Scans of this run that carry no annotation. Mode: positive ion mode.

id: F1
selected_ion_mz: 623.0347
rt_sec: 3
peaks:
125.9921   5
269.9369   4
287.9485   6
289.9440   8
291.9427   4
329.9602   5
331.9547   12
333.9503   5
351.9633   7
353.9589   4
373.9629   4
393.9702   22
395.9660   5
411.9796   3
413.9782   16
415.9737   16
455.9839   19
457.9874   5
475.9883   21
477.9869   34
478.9962   5
494.0044   4
540.0056   100
541.0077   10
558.0176   34
559.0247   5
602.0262   4
623.0320   93
//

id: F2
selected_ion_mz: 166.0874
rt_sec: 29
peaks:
102.0475   1
102.9890   1
103.0558   67
104.0566   7
105.1147   1
107.0519   4
115.9633   1
118.0657   3
119.0728   2
120.0823   100
121.0854   16
122.0844   2
136.0456   1
148.0789   1
//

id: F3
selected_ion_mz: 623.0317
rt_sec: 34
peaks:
125.9955   4
269.9387   5
274.9318   4
287.9494   6
289.9410   8
290.9247   5
291.9430   4
309.9559   4
329.9583   6
331.9534   13
333.9517   5
351.9595   10
353.9579   4
373.9625   5
393.9684   21
395.9660   4
413.9761   14
415.9745   13
455.9892   20
457.9866   9
475.9957   23
477.9897   38
478.9841   4
540.0065   100
541.0076   12
558.0166   31
559.0208   4
623.0313   88
//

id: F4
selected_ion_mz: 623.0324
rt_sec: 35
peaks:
269.9376   5
287.9477   6
289.9413   9
290.9276   6
291.9349   4
309.9513   5
311.9514   5
329.9579   6
331.9553   15
333.9501   5
351.9567   11
352.9399   5
353.9539   6
373.9668   5
393.9715   26
411.9740   4
413.9805   16
415.9735   15
455.9901   21
457.9793   7
475.9937   22
477.9894   33
478.9762   5
540.0076   100
541.0093   12
558.0199   35
559.0162   6
623.0309   89
//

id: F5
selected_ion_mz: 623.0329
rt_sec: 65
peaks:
269.9355   4
287.9507   5
289.9445   7
290.9279   5
291.9351   4
311.9466   3
331.9542   12
333.9502   4
351.9590   8
352.9414   4
353.9561   5
371.9690   3
393.9724   21
395.9646   4
413.9769   13
414.9695   4
415.9742   12
455.9869   18
457.9902   6
475.9941   24
477.9887   31
478.9735   4
540.0069   100
541.0135   10
557.9242   4
558.0157   30
559.0190   5
623.0317   81
//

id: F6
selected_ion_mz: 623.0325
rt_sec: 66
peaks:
245.9381   5
247.9339   3
269.9399   4
287.9472   5
289.9457   6
290.9239   4
291.9408   6
329.9567   4
331.9557   14
333.9498   3
351.9618   9
352.9493   3
353.9603   6
373.9572   3
393.9706   24
395.9644   5
413.9760   11
415.9726   15
455.9862   18
457.9853   6
475.9945   20
477.9896   38
478.9764   5
540.0051   100
541.0082   13
558.0181   33
559.0206   4
623.0333   81
//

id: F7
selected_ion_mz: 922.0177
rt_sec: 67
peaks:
298.0580   5
301.0767   16
590.9370   4
603.8939   5
678.0986   9
773.9775   5
899.2980   5
922.0240   100
//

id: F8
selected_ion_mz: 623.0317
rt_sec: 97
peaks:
245.9427   6
269.9432   4
287.9477   4
289.9424   9
290.9324   4
291.9404   5
311.9501   4
331.9520   13
333.9522   4
351.9618   9
353.9593   4
391.9771   4
393.9723   23
395.9655   4
413.9774   16
414.9679   5
415.9724   14
416.9606   4
455.9883   26
457.9826   6
475.9969   27
477.9889   40
478.9727   5
540.0066   100
541.0104   12
558.0189   38
559.0231   4
623.0327   100
//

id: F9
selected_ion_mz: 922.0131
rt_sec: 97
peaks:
301.0359   6
301.0702   17
302.0876   9
439.3301   5
615.6382   7
623.0491   5
644.0172   5
922.0092   100
//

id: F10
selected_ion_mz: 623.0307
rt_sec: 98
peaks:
125.9929   4
204.9743   4
248.9790   4
269.9395   4
287.9451   6
289.9453   9
290.9285   4
291.9417   5
311.9485   4
329.9587   5
331.9546   14
351.9614   12
353.9552   7
373.9668   6
393.9724   26
395.9645   4
413.9771   17
415.9723   15
455.9882   25
457.9833   11
475.9949   25
477.9900   43
478.9839   5
540.0051   100
541.0092   11
558.0164   33
559.0168   5
623.0310   83
//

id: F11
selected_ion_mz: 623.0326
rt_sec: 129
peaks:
125.9934   4
204.9754   5
267.9412   4
269.9379   6
289.9427   6
290.9227   5
291.9402   5
329.9584   5
331.9554   14
333.9482   5
351.9558   10
353.9540   5
371.9683   4
373.9665   7
391.9776   6
393.9704   24
413.9802   22
415.9734   15
455.9848   23
457.9850   6
475.9941   28
477.9908   43
478.9810   4
540.0058   100
541.0125   13
558.0189   36
559.0172   5
623.0307   85
//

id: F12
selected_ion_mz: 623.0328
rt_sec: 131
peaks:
125.9934   5
204.9749   4
269.9356   6
287.9456   5
289.9426   8
290.9274   4
291.9395   4
309.9510   4
311.9461   4
329.9587   4
331.9514   14
351.9596   10
352.9513   4
353.9579   4
393.9689   21
395.9668   4
413.9754   12
415.9711   13
455.9855   22
457.9884   7
475.9940   22
477.9910   44
478.9830   5
540.0037   100
541.0128   12
558.0170   35
559.0195   5
623.0319   83
//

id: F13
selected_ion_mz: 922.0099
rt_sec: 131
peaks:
301.0668   19
302.1197   5
356.9839   6
453.9341   5
677.9475   6
789.9854   7
922.0165   100
//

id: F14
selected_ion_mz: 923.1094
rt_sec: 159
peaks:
146.0727   3
226.0285   3
227.0316   2
236.1021   1
279.0823   2
299.1092   1
301.0711   100
302.0107   2
302.0759   17
303.0700   6
304.0853   2
453.9805   2
772.8565   1
790.0248   2
876.2440   2
//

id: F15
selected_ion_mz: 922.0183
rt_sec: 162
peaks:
107.9674   3
114.0697   3
226.0345   5
301.0354   19
301.0714   100
301.1309   4
302.0781   10
303.0469   3
303.0758   11
326.1882   3
537.9714   3
795.5303   3
922.0242   55
//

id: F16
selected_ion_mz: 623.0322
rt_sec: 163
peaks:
125.9925   5
204.9775   4
269.9387   5
287.9490   6
289.9429   9
290.9284   5
309.9517   5
311.9533   4
329.9608   6
331.9547   15
333.9507   4
349.9662   5
351.9605   10
353.9586   5
393.9686   24
395.9640   4
413.9756   19
415.9738   12
416.9624   5
455.9886   21
457.9825   7
475.9952   29
477.9894   44
478.9857   6
540.0062   100
541.0094   11
558.0190   36
623.0316   87
//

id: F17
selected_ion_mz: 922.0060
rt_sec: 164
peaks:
143.0182   5
301.0754   72
302.0721   12
334.0613   5
382.7895   5
574.2412   6
922.0169   100
//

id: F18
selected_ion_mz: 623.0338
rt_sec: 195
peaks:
125.9924   6
248.9821   5
269.9398   5
287.9522   5
289.9410   8
290.9252   6
291.9325   5
309.9532   4
329.9562   5
331.9530   13
333.9459   5
349.9703   4
351.9582   9
353.9610   6
393.9720   27
395.9633   5
413.9774   16
415.9743   18
455.9907   21
457.9863   8
475.9951   26
477.9885   42
478.9832   4
540.0056   100
541.0113   13
558.0190   33
559.0215   4
623.0319   97
//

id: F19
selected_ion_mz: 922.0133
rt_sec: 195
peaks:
225.0551   5
279.1458   6
313.1908   5
922.0132   100
//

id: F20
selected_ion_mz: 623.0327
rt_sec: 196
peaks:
267.9454   4
269.9407   4
287.9496   5
289.9419   7
290.9320   5
291.9398   4
292.9236   4
311.9478   4
331.9545   12
333.9492   4
351.9614   9
353.9591   8
373.9636   4
393.9706   22
395.9656   5
413.9766   14
414.9636   4
415.9736   15
455.9856   17
457.9848   7
475.9938   20
477.9892   38
478.9867   7
540.0056   100
541.0050   11
558.0146   33
559.0167   4
623.0319   86
//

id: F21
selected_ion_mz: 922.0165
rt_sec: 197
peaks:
221.1460   5
301.0763   5
558.2423   5
632.3050   5
677.9115   7
713.9085   8
737.7002   6
789.9820   7
806.2921   6
915.5587   5
922.0127   100
//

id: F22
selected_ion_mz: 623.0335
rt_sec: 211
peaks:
114.0673   48
245.9379   5
269.9372   7
289.9462   8
290.9267   5
291.9381   6
311.9483   6
329.9607   5
331.9560   13
333.9543   5
349.9670   5
351.9583   12
352.9460   5
353.9597   6
373.9671   6
393.9725   36
395.9667   5
413.9753   18
415.9716   20
455.9884   23
457.9840   7
475.9956   26
477.9898   46
478.9848   6
540.0063   100
541.0065   15
558.0184   41
623.0311   97
//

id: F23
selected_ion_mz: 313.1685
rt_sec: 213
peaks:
99.0419   6
107.0951   3
108.0104   12
109.0022   3
114.0689   100
115.0592   5
126.0011   6
126.0240   55
127.0087   3
127.0244   5
128.0175   11
129.0639   4
156.0928   3
157.1030   4
159.1245   3
175.1081   6
180.0974   3
185.0986   4
185.1342   5
190.1155   4
202.1161   3
209.1271   6
223.1509   4
225.1218   5
243.1561   3
275.1921   4
281.1959   4
297.2202   3
//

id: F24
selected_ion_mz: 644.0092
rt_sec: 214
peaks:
114.0688   46
126.0233   8
145.0542   5
148.0107   10
158.1275   5
173.1299   6
320.1993   6
320.2379   11
327.0896   6
409.2337   19
410.2312   6
491.1880   5
504.2896   5
516.2276   6
522.1389   6
522.2908   100
523.2751   15
534.2462   31
535.2404   5
552.1915   5
552.2426   7
554.2667   5
604.3174   5
623.2431   5
625.3293   12
626.3495   7
629.2994   6
630.3066   6
//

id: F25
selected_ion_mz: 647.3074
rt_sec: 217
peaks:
114.0656   19
137.0470   5
143.1126   4
148.0012   5
154.0652   5
265.0854   5
288.2038   5
409.2402   25
410.2128   5
410.2462   10
504.2809   8
516.2492   9
517.2371   5
518.3217   5
522.1821   7
522.2174   10
522.2961   100
523.2360   5
523.2947   24
524.3144   11
534.1620   8
534.2424   20
535.2423   11
549.3434   6
552.2419   6
591.2606   5
629.3249   5
647.3104   75
//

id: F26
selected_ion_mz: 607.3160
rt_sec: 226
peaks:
114.0679   40
115.0733   4
428.2633   5
436.2873   4
446.2241   5
446.2776   29
447.2079   4
447.2767   11
448.2921   5
462.2802   4
463.2986   5
464.1906   4
464.2903   100
465.2961   25
466.3013   4
480.2702   6
482.1561   4
482.3010   39
483.1982   4
483.3066   12
571.2868   6
586.2203   4
586.2640   4
589.2224   6
589.3040   21
590.3018   10
605.3006   11
607.3189   26
//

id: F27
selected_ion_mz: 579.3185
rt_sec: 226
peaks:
145.1050   6
159.1126   4
199.1405   3
201.1633   4
227.1773   5
245.1518   5
309.2604   12
311.2614   4
337.2484   9
355.2643   10
356.2670   5
407.2292   4
436.2994   17
437.2757   7
437.3062   6
452.2493   4
452.2920   4
453.2941   4
454.3082   100
455.3064   29
456.3140   10
462.2707   6
497.3686   4
561.3109   20
562.3120   16
563.3347   4
577.3128   4
579.3204   45
//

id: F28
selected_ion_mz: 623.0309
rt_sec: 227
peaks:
114.0663   4
125.9931   6
204.9731   3
269.9320   4
274.9330   3
287.9494   4
289.9439   8
290.9256   5
291.9407   4
309.9432   3
331.9556   13
333.9498   5
351.9608   11
353.9572   4
393.9680   23
395.9633   6
411.9800   4
413.9745   16
415.9736   16
455.9881   22
457.9785   6
475.9961   20
477.9881   37
478.9843   5
540.0062   100
541.0070   14
558.0186   30
623.0322   92
//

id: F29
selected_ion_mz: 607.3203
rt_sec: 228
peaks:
114.0679   9
148.0098   4
418.2862   5
420.2528   3
428.2621   7
436.2964   4
446.2810   24
447.2921   5
448.2969   5
463.2984   6
464.2871   100
465.1668   3
465.2922   31
466.2891   9
480.2973   4
481.2798   4
482.1814   5
482.3024   60
483.3022   27
484.3027   7
568.2240   3
571.2666   4
587.2487   4
589.2084   6
589.3050   25
590.2922   15
591.3118   6
607.3217   25
//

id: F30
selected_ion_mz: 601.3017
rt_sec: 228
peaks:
107.0583   5
114.0629   6
126.0247   16
148.0059   52
149.9995   6
170.1002   6
208.0571   9
216.1123   5
217.1649   6
241.1518   7
241.1935   7
263.1422   6
269.1918   6
335.2448   10
378.2395   5
396.0862   6
438.2148   8
456.2317   7
486.2637   5
502.2614   36
503.2534   15
504.2371   8
523.2182   6
558.2448   5
563.2186   12
564.2500   9
599.2976   6
601.3037   100
//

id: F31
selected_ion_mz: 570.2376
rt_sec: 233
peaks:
112.0712   3
119.0894   4
126.0163   3
129.1055   3
159.1309   3
170.0945   3
201.1311   5
227.1837   3
335.2350   4
411.2227   3
411.2578   3
427.2357   3
466.2592   3
482.3051   3
498.2057   4
508.2213   3
516.1879   4
516.2537   3
532.2036   3
532.2363   4
534.2070   9
550.2074   5
552.1006   4
552.2270   26
553.2351   8
568.1599   7
568.2239   16
570.2421   100
//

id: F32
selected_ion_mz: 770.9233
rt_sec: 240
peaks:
126.0235   2
227.1442   2
253.1584   1
317.2256   3
335.2368   20
336.2406   6
352.1587   2
353.2473   9
354.2516   3
371.2585   3
372.2638   1
378.1712   2
460.2503   28
461.2560   9
462.2477   3
478.2621   55
479.2640   17
480.2629   5
481.2682   1
494.2594   2
496.2716   100
497.2752   31
498.2747   9
499.2787   2
514.2815   49
515.2859   15
516.2769   4
517.2808   1
//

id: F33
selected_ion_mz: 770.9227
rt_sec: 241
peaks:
126.0232   2
227.1396   1
253.1568   2
317.2235   2
335.2371   22
336.2390   7
352.1597   1
353.2473   11
354.2451   2
371.2558   3
378.1749   3
460.2509   30
461.2534   8
462.2610   6
463.2664   2
464.2572   1
478.2612   55
479.2634   17
480.2602   6
481.2706   1
496.2716   100
497.2737   31
498.2731   9
499.2764   2
514.2834   49
515.2823   11
516.2867   5
517.2830   2
//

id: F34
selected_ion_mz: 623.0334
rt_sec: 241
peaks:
269.9442   4
274.9331   4
287.9510   5
289.9452   10
290.9278   4
291.9413   4
309.9560   4
329.9572   4
331.9530   12
333.9504   4
351.9603   8
353.9570   4
373.9670   4
391.9788   4
393.9712   21
395.9689   4
413.9781   16
414.9693   4
415.9718   12
455.9864   19
457.9813   6
475.9935   25
477.9893   37
540.0062   100
541.0098   12
558.0192   33
559.0202   4
623.0321   97
//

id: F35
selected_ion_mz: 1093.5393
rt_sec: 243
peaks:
335.2353   9
337.2502   5
339.2691   6
460.2542   23
461.2445   8
462.2691   37
463.2752   13
464.1552   6
464.2810   100
465.2899   27
466.2827   6
478.1878   7
478.2641   55
479.2678   16
480.2731   20
481.2776   7
482.2910   19
483.3026   6
496.2731   91
497.2775   28
498.2769   11
512.2684   5
514.2831   53
515.2840   17
516.2864   7
536.2651   6
558.2375   5
995.5801   5
//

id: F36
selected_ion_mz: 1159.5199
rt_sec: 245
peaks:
321.2652   1
339.2570   2
464.1632   4
464.2818   100
465.2843   35
466.2041   1
466.2849   11
467.2941   4
482.2887   13
483.2893   3
484.2980   1
500.2947   6
501.3031   2
502.2977   1
504.2222   1
504.2781   3
505.2596   1
534.2470   1
558.2465   3
559.2550   1
562.1555   2
562.2085   3
562.2466   6
564.2443   1
580.2212   2
580.2680   7
581.2570   3
1061.5220   2
//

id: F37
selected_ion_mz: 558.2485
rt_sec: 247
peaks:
102.0578   3
110.0711   4
114.0654   4
126.0232   5
143.0935   3
157.1035   4
215.1468   3
215.1842   4
217.1653   3
226.1493   3
229.1111   3
235.1706   3
251.0624   3
253.1920   3
264.0742   4
266.1225   4
271.1994   4
293.2225   4
431.2596   3
464.2463   7
521.1990   3
522.2357   3
556.1859   5
556.2332   10
558.2502   100
//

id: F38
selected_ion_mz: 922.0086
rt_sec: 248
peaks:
148.0135   5
201.1231   8
215.1835   6
217.1527   6
376.1793   5
526.2521   7
551.1990   6
558.1760   9
558.2474   13
559.2292   5
560.2521   6
582.2425   5
712.2021   5
865.2852   5
905.2440   6
922.0140   100
//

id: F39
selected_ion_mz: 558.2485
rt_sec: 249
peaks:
115.0139   4
129.0997   4
148.0008   5
155.0525   4
170.0670   5
171.1193   4
173.1119   4
210.1297   5
212.1539   4
215.1563   6
224.1162   4
227.1873   5
234.1667   4
251.1787   7
291.1876   4
362.0997   4
436.2544   4
440.2004   4
460.1765   4
522.2059   6
523.3298   4
552.2361   5
556.2329   10
558.2451   100
//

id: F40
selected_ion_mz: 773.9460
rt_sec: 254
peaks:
126.0229   1
208.0663   1
227.1442   2
319.2386   2
337.2512   17
338.2569   4
462.2663   100
463.2699   30
464.2670   9
465.2742   2
480.2764   45
481.2793   13
482.2795   4
498.2872   27
499.2903   8
500.2899   2
516.2975   10
517.3005   4
518.2964   1
//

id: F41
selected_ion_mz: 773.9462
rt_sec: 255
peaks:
126.0229   2
208.0625   1
227.1447   2
319.2413   3
337.2520   17
338.2569   4
462.2663   100
463.2698   28
464.2671   8
465.2690   2
480.2770   42
481.2802   12
482.2805   4
483.2768   1
498.2876   26
499.2911   8
500.2873   3
516.2971   10
517.2991   3
//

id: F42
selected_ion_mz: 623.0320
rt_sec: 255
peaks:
125.9925   4
269.9380   4
287.9499   5
289.9453   6
290.9266   4
291.9396   4
329.9580   4
331.9524   11
333.9501   4
351.9596   7
353.9550   5
373.9661   5
393.9721   24
395.9660   4
413.9769   16
415.9715   13
455.9874   23
457.9822   6
475.9926   20
477.9894   40
478.9934   5
540.0065   100
541.0107   14
558.0182   30
559.0180   4
623.0312   96
//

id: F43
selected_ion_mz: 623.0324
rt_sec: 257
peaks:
125.9929   4
269.9386   3
274.9303   3
287.9469   5
289.9441   6
290.9259   5
291.9406   4
311.9471   4
329.9587   4
331.9537   12
333.9511   4
351.9596   9
353.9550   6
373.9636   4
393.9714   25
395.9664   5
413.9770   16
415.9738   17
455.9877   21
457.9846   7
475.9930   23
477.9896   40
478.9868   6
540.0058   100
541.0068   12
558.0179   33
559.0215   4
623.0319   89
//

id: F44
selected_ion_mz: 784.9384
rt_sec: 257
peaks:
208.0675   2
319.2469   4
337.2512   16
338.2563   5
395.2565   3
396.2632   2
413.2644   7
414.2700   2
462.2661   93
463.2701   27
464.2673   9
480.2770   45
481.2816   12
482.2727   5
484.2482   3
498.2841   21
499.2959   5
500.2623   2
502.2548   9
503.2658   3
516.2968   8
520.2685   25
521.2715   8
522.2657   3
538.2797   100
539.1988   3
539.2847   32
540.2823   10
//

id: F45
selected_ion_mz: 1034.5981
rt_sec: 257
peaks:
227.1441   1
319.2403   2
337.2527   13
338.2547   3
462.2662   100
463.2690   31
464.2672   10
465.2681   2
480.2765   51
481.2799   16
482.2786   5
483.2815   1
498.2878   30
499.2919   10
500.2898   3
516.2985   11
517.3024   4
518.2983   1
1031.5946   5
1032.6023   3
//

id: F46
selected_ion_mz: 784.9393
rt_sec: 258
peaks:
319.2428   4
337.2519   15
338.2566   5
395.2585   3
396.2662   2
413.2245   2
413.2666   7
414.2720   3
462.1313   3
462.2671   86
463.2678   28
464.2679   9
480.2756   31
481.2754   12
482.2845   4
484.2455   3
498.2903   18
499.2906   5
502.2649   8
503.2623   3
516.3010   6
517.3177   2
520.2726   22
521.2678   7
522.2727   2
538.2805   100
539.2830   30
540.2829   9
//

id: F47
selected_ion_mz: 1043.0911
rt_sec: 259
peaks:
337.2511   5
413.2724   3
462.2679   58
463.2691   17
464.2647   4
480.1938   8
480.2801   58
481.2772   19
482.2775   7
498.2868   62
499.2905   17
500.2760   6
516.3003   31
517.3097   6
520.2659   9
521.2767   3
536.2626   3
538.2772   100
539.2855   31
540.2811   15
1013.5776   4
1031.4432   3
1031.6002   31
1032.4625   2
1032.6013   14
1033.6099   9
1034.5865   2
1034.6246   3
//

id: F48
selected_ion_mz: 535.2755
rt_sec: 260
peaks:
126.0229   8
148.0052   89
208.0638   11
213.1630   5
227.1424   12
319.2397   8
337.2540   46
338.2590   15
359.2325   13
377.2361   7
395.2542   51
396.2528   7
413.2676   50
414.2714   6
462.2638   100
463.2663   31
464.2698   8
480.2805   12
484.1725   8
484.2469   86
485.2502   6
500.2195   16
501.2187   6
502.2593   68
503.2635   6
518.2250   17
520.2717   50
521.2717   5
//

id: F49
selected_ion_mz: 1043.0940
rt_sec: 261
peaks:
462.2646   59
463.2123   7
463.2744   29
464.2909   6
478.2618   6
480.2011   6
480.2783   81
481.2624   22
482.2807   15
496.2723   9
498.2807   59
499.2843   29
500.2526   7
500.2804   8
516.2943   49
517.3029   15
520.2649   7
538.1838   8
538.2720   100
539.2789   59
540.2915   15
560.2656   13
561.2208   7
561.2604   8
1031.5461   24
1031.5942   36
1032.5161   9
1032.6075   20
//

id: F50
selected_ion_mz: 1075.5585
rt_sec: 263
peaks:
402.1983   5
462.2787   24
463.2743   9
464.2760   11
480.2616   12
498.2693   7
498.3060   10
500.2776   8
516.3121   8
518.1638   6
520.2687   6
521.2705   7
522.2826   7
538.2806   61
539.2770   19
540.2881   9
544.2502   6
558.3630   6
560.2632   100
561.2662   27
562.2540   17
592.2571   6
999.5370   6
1051.5035   6
1054.5281   7
1055.5876   6
1057.5306   6
1072.5483   6
//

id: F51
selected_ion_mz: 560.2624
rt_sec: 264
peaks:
132.0703   1
138.1265   1
148.0073   2
150.0403   1
183.1233   2
202.0872   1
202.1443   1
207.1279   1
208.0607   2
218.0138   2
253.1917   2
337.2548   3
414.2649   1
488.2272   1
503.2123   2
506.2250   2
520.2731   2
524.2380   1
540.2526   1
542.2460   1
548.6319   1
554.2364   2
555.2259   2
557.2787   2
558.2604   9
560.2625   100
//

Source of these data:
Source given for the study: animalia
MS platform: maXis
Preparation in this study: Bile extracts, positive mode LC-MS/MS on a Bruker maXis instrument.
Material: bile
Method: positive mode LC-MS/MS, maXis
Title: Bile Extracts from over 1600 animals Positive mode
